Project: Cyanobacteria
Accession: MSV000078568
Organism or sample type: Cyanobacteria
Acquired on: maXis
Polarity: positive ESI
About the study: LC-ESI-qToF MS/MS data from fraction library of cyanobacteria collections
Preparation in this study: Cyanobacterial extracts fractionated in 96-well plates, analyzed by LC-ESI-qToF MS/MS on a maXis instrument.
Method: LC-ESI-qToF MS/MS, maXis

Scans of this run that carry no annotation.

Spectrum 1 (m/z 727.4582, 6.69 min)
strong (>30%): 727.457 360.249 392.279
medium (5-30%): 361.255 362.263 391.255 395.232 393.275 390.254 212.205 516.131 371.050 387.210 162.086 207.176 393.151
weak (<5%): 262.175 365.094 427.167 341.142 388.279 636.296 234.153 288.195 389.282 455.087 545.327 725.418 313.212 333.190 436.206 172.098 448.239 511.354 566.314 205.075

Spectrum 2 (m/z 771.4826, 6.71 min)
strong (>30%): 771.482
medium (5-30%): 361.264 360.242 436.176 768.995 436.268 432.226 309.177 768.431 685.404 307.168 437.275 438.293 161.079 689.014 227.036 555.251 228.083 523.258 159.147 245.124 375.205 421.153 433.199 508.378 308.166 504.816
weak (<5%): 334.189 216.928 218.098 595.258 721.139 261.154 371.180 451.239 498.900

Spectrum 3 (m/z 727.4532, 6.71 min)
strong (>30%): 727.455
medium (5-30%): 360.249 392.277 388.277 361.250 362.275 390.257 391.238 393.279 391.201 145.102
weak (<5%): 161.038 393.035 371.161 435.262 624.223 288.191 332.082 389.228 274.185 399.214 489.656 181.089 192.102 231.096 546.232 345.238 349.217 394.265 411.221 465.209 520.185 624.566 641.365 257.163 610.008

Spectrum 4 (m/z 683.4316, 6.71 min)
strong (>30%): 683.433 360.249 680.348
medium (5-30%): 361.252 681.353 346.235 371.172 347.231 195.037 610.362 199.105 217.121 230.114 474.181 680.260 347.185 564.288 568.219 621.109 388.283 599.324 601.978 652.309 245.117 321.208 643.343 662.290 135.078 215.090 362.253 363.270 158.117 332.169 339.280 604.735 389.272

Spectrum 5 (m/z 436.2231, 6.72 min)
strong (>30%): 360.251
medium (5-30%): 361.248 433.226 434.222 335.201 337.226 360.173 434.287 165.069 319.214 387.295 301.173 339.188 338.274 207.098 211.104 349.195 324.165 401.213 302.186 311.164 112.110 179.068 215.035
weak (<5%): 158.117 324.867 207.164 230.053 376.178 433.300 122.054 159.114 283.175 348.193

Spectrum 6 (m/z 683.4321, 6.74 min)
strong (>30%): 683.433 360.249
medium (5-30%): 361.251 681.350 680.348 468.199
weak (<5%): 346.232 544.248 636.219 393.102 342.245 673.359 444.219 347.256 375.198 541.054 419.239 661.763 376.224 247.175 681.429 241.093 371.159 372.162 403.249 631.479 212.196 342.212 365.127 201.087 234.790 365.222 345.204 420.229 480.251 486.240

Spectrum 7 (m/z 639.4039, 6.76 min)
strong (>30%): 639.407 360.249
medium (5-30%): 361.255 363.215 550.735 362.245 301.143 359.213 589.233
weak (<5%): 432.245 531.297 282.095 427.207 495.190 171.070 209.148 513.241 531.233 431.211 268.957 375.233 581.404 161.127 548.213 215.084 242.129 321.001 413.457 426.200 288.151 318.091 360.419 217.004 302.141 304.162 385.070

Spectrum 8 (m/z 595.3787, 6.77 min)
strong (>30%): 595.381
medium (5-30%): 360.255 271.145 338.273 155.073 509.290 509.752 200.115 425.217 439.185 235.125 191.050 502.204 550.222 276.179 279.234 398.050 215.084 337.238 569.359 570.304 377.101 380.316 461.221 158.114 212.120 383.190 550.310 559.872 223.067 256.132 537.975 140.076 372.155 381.186 574.294

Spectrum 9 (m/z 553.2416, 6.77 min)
strong (>30%): 553.241 551.352
medium (5-30%): 465.187 525.248 479.194 524.197 454.221 377.244 198.076 386.657 292.274 495.106 450.158 318.912 204.113 452.214 465.247 537.292 461.238 361.270 376.246 199.093 301.084 301.148 481.268 505.224 493.217 509.246 314.919 185.075 188.085 268.109 372.170 534.219 456.225 509.137

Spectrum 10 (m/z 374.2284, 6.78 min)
strong (>30%): 374.231
medium (5-30%): 355.667 181.048 157.147 356.182 316.730
weak (<5%): 356.666 199.077 326.193 209.082 196.120 144.106 194.079 268.070 279.217 195.196 217.141 176.068 354.264 135.078 182.047 288.164 206.995 194.183 195.062 234.164 366.150 154.089 159.099 185.124 193.121 243.270 347.149 372.259 163.142 293.203

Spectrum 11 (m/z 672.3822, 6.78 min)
strong (>30%): 360.250 672.384
medium (5-30%): 228.101 361.253 445.290 197.118 573.313 555.306 345.167 229.105 337.234 556.313 363.222 362.234 200.109 363.185 530.280 359.219
weak (<5%): 446.294 574.322 334.270 333.205 557.311 272.130 460.229 198.117 338.269 362.260 125.103 362.252 346.181 318.135 334.207 442.221 215.128 341.205

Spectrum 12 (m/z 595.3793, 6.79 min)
strong (>30%): 595.380
medium (5-30%): 509.274 469.235 279.187 337.234 171.066 187.122 371.215
weak (<5%): 243.125 400.683 529.107 132.985 331.183 375.203 297.239 593.334 369.258 385.238 410.213 318.294 552.287 215.105 523.277 538.335 325.941 586.753 239.088 247.107 301.160 111.038 190.000 200.098 335.132 393.126 453.149 220.173

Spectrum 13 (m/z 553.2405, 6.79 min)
strong (>30%): 553.242 551.354
medium (5-30%): 525.255 465.185 551.264 452.221 451.174 199.091 258.137 453.222 526.260 137.093 466.266 360.259 145.100 242.135 163.144 539.236 247.078 331.175 355.205 491.248 343.259 435.217 495.151 158.961 189.033 365.205 550.322 127.033 479.231 123.083 409.234 451.252 454.233 540.758

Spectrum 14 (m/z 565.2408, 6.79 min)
strong (>30%): 565.245
medium (5-30%): 550.219 521.216 548.233 226.953 449.203 536.242 545.303 551.224 547.223 450.205 386.700 260.971 308.202 432.204 463.243 179.169 522.218 360.257 131.055 181.157 237.199 377.217 563.310 170.093 464.255 341.215 420.243 451.240 166.088 352.188
weak (<5%): 421.300 493.217 520.245 539.472 552.227

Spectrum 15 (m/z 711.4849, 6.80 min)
strong (>30%): 360.250 374.229
medium (5-30%): 361.253 376.235 375.238 194.196 362.235
weak (<5%): 329.061 363.207 378.227 414.198 468.241 181.124 384.219 538.257 593.262 176.068 181.049 360.083 405.182 437.273 472.177 545.601 633.337 261.122 358.875 539.680 233.170 359.207 682.396 190.099 211.090 287.850 311.063 177.071 363.266

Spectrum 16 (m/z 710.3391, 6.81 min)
strong (>30%): 710.339 360.251 361.252
medium (5-30%): 374.230 375.238 376.239 371.155 639.412 338.273 326.121 353.199 377.171 605.133 262.114 667.191
weak (<5%): 377.223 290.178 313.282 375.170 623.617 162.091 284.111 375.322 97.021 277.146 297.919 360.113 677.368 502.187 519.292 203.113 394.232 180.159 363.213 378.250 614.135

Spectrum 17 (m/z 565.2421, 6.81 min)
strong (>30%): 565.244 550.223
medium (5-30%): 521.218 449.224 522.216 493.223 551.230 465.223 519.319 477.181 156.143 356.176 357.170 383.205 463.224 494.229 239.144 109.074 392.270 419.317 475.231 533.217 203.113 552.217 329.202 435.232 502.776 495.257 521.259 524.156 467.070 491.198 498.229 373.165 452.238 494.193

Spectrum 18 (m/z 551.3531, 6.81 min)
strong (>30%): 551.354
medium (5-30%): 465.262 425.219 355.682 526.246 542.171 482.260 199.097 303.146 466.256 436.235 457.225 549.270
weak (<5%): 215.061 361.399 495.233 97.029 212.103 481.253 217.065 266.745 283.286 453.236 465.200 549.212 539.602 244.133 325.845 421.247 480.212 275.086 525.240 235.123 381.081 548.679 214.915

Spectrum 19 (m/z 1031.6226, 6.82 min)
strong (>30%): 694.368 695.370
medium (5-30%): 696.370
weak (<5%): 697.369

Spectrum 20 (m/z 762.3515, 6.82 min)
strong (>30%): 694.364 695.368
medium (5-30%): 696.369 453.276 360.251 308.130 595.295 698.778 442.200 717.343 331.100 241.158 392.183 188.112 392.290 575.206 173.066 596.299 149.163 183.144 363.213 194.055 253.172 321.116 694.554 361.271 716.342 760.320 224.115 482.227 461.234 203.062 273.178 673.385 697.345 267.090

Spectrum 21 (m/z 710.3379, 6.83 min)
strong (>30%): 710.339 360.251
medium (5-30%): 498.181 361.258 374.232
weak (<5%): 305.065 176.076 539.823 304.044 347.089 360.109 321.119 239.110 708.194 259.126 265.184 163.113 397.173 362.239 390.266 574.203 457.033 167.005 219.173 393.122 417.216 640.408 376.226 371.197 392.281 375.233 377.224 611.266 496.211

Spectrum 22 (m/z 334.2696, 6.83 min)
strong (>30%): 334.272
medium (5-30%): 192.111 235.131 138.091 207.099
weak (<5%): 233.114 140.107 139.096 332.257 177.124 208.104 247.129 332.330 319.219 158.116 206.130 287.162 177.166 186.146 175.037 135.119 249.135 266.245 272.132 175.111 255.298 275.165 193.110 265.965 209.165 318.056 110.101 161.141 161.810 315.190 319.132

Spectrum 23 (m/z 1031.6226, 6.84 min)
strong (>30%): 694.366 695.371
medium (5-30%): 696.371
weak (<5%): 697.375

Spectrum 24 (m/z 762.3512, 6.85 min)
strong (>30%): 694.366 695.370
medium (5-30%): 696.362 360.247 482.220 595.306 407.243 453.270 243.102 361.267 577.274 429.250 131.083 217.086 392.276 201.065 483.223 535.793 568.262 717.365 573.955 728.459 419.166 588.764 743.301 423.214 496.400 119.049 140.106 427.202 649.283 759.724 149.136 244.146 291.077 436.264

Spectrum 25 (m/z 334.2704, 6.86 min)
strong (>30%): 334.272
medium (5-30%): 158.117
weak (<5%): 140.107 138.093 177.126 233.114 181.161 159.120 141.107 320.257 207.100 235.127 110.096 166.092 229.221 192.111 195.132 208.099 252.162 234.119 156.100 163.148 212.193 209.126 213.241 133.112 140.139

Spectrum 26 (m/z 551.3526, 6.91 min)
strong (>30%): 551.356
medium (5-30%): 549.249 521.207
weak (<5%): 465.236 259.120 443.985 425.205 462.253 355.673 491.209 473.320 336.081 502.888 207.101 376.237 548.325 192.078 243.116 171.068 549.626 397.206 476.207 304.145 417.250 115.962 464.781 211.076 196.037 283.143 451.236 398.866 188.066 232.090 512.174 441.251 530.253

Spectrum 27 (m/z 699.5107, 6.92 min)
strong (>30%): 360.251
medium (5-30%): 696.372 361.254 695.370 697.380
weak (<5%): 483.220 482.219 484.222 597.303 362.248 362.239 596.299 481.242

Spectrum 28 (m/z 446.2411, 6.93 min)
strong (>30%): 446.244
medium (5-30%): 412.269
weak (<5%): 337.230 360.242 424.777 212.220 314.159 443.234 103.071 192.125 95.044 156.092 251.163 262.189 392.255 410.247 251.201 313.093 326.151 219.104 306.071 135.060 145.076 260.101 236.131 233.156 241.155 242.923 399.220 187.011 193.127 288.172 295.059 366.015 444.720 170.055

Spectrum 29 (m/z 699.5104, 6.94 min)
strong (>30%): 360.252 696.372
medium (5-30%): 361.254 695.368 697.378 483.218 484.221
weak (<5%): 362.239 363.251 482.211 597.301 578.291

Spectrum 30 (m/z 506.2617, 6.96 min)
strong (>30%): 506.265
weak (<5%): 503.366 432.209 437.243 187.036 503.005 444.205 422.223 458.260 472.248 109.082 357.197 235.102 97.104 441.310 195.057 257.150 299.116 352.174 359.741 369.718 443.005 159.118 233.150 355.673 382.206 155.070 182.123 384.989 467.274 485.339 497.223 504.391 167.068 189.132 248.907

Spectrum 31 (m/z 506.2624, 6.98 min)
strong (>30%): 506.264
weak (<5%): 212.202 504.242 386.172 313.138 355.673 360.254 399.235 504.371 171.988 142.064 461.119 164.033 99.049 287.054 304.895 300.901 354.860 381.128 149.061 271.103 403.138 212.092 240.914 352.173 385.695 403.262 313.268 376.199 499.239 424.132 442.167 492.749 234.982 295.163 348.173

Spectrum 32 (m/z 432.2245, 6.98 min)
strong (>30%): 432.225
medium (5-30%): 363.209 429.312 148.076 361.253 367.013 397.138 390.270 136.077 364.220 429.218 205.095 430.332 99.077 226.950 194.099 357.211 364.254 176.090 159.092 275.056 109.097 352.170 275.244 345.124 225.076 203.077 237.994 350.886 177.097 341.219 398.290 331.227 341.249 390.141 135.041

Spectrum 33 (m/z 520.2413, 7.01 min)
strong (>30%): 520.241
medium (5-30%): 265.271 517.363 517.193
weak (<5%): 377.051 120.083 164.068 261.116 262.204 490.771 431.157 175.079 280.043 294.216 326.063 397.185 253.137 363.243 393.149 445.273 407.297 258.117 275.208 336.193 172.955 355.677 502.333 425.198 262.172 371.191 473.180 394.231 441.292

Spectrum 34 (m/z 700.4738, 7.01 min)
strong (>30%): 360.251 361.253
medium (5-30%): 696.370 697.369 406.294
weak (<5%): 698.392 363.208 363.261 485.221 362.242 597.303 365.224 249.949 271.125 299.198 484.272 421.324 697.512 292.100 657.346 244.927 498.887 120.987 341.206

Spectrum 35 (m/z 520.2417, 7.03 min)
strong (>30%): 520.243
weak (<5%): 517.368 406.299 518.409 407.304 146.063 509.088 276.206 518.326 481.504 194.990 473.232 253.100 424.249 517.194 176.142 518.291 518.361 166.001 212.080 245.155 247.060 360.250 481.735 504.482 148.122 250.107 421.300 477.694 141.862 166.124 182.902 421.337 142.933 360.960 483.817

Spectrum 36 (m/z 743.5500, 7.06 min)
strong (>30%): 406.293
medium (5-30%): 360.253 407.296 361.258 743.556
weak (<5%): 741.461 408.298 409.307 385.203 356.260 400.134 723.534 463.164 741.545 208.131 401.844 403.222 195.099 403.050 614.165

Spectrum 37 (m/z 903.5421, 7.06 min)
strong (>30%): 520.244 522.241
medium (5-30%): 521.246 406.291 407.302 523.246 361.268 226.953
weak (<5%): 360.254 524.246 422.278 373.227 566.945 338.138 521.361 831.383 129.056 734.268 832.353 887.685 607.255 869.526 402.219 522.991 517.131 725.075 821.434 406.460 520.854 709.038 234.181 260.891 542.347 685.364 729.906 184.070

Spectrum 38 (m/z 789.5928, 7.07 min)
strong (>30%): 406.295
medium (5-30%): 407.296 338.288 785.493 377.318 360.251 152.121 407.843 370.272 407.220 751.862 309.139 361.244 404.141 728.428 789.595 529.204 556.792 263.120 276.938 382.205 392.278 747.372 319.150 580.838 295.098 408.303

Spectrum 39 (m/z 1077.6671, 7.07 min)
strong (>30%): 694.366 695.374
medium (5-30%): 406.288 696.368 733.066 734.004 1016.301 860.844 1023.840 269.957 258.134 320.863 395.992 1026.478 537.307 739.296 1019.387 1057.094 519.047 695.126 784.712 422.265 757.384 768.798 906.330 680.339
weak (<5%): 360.258

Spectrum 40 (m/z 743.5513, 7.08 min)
strong (>30%): 406.292 407.295
medium (5-30%): 360.250 361.256 741.547
weak (<5%): 408.304 741.473 359.220 743.556 651.496 688.503 135.117 121.095 706.535 277.226 741.394 640.062 702.846 723.660 409.265 345.138 280.216 404.264 417.217
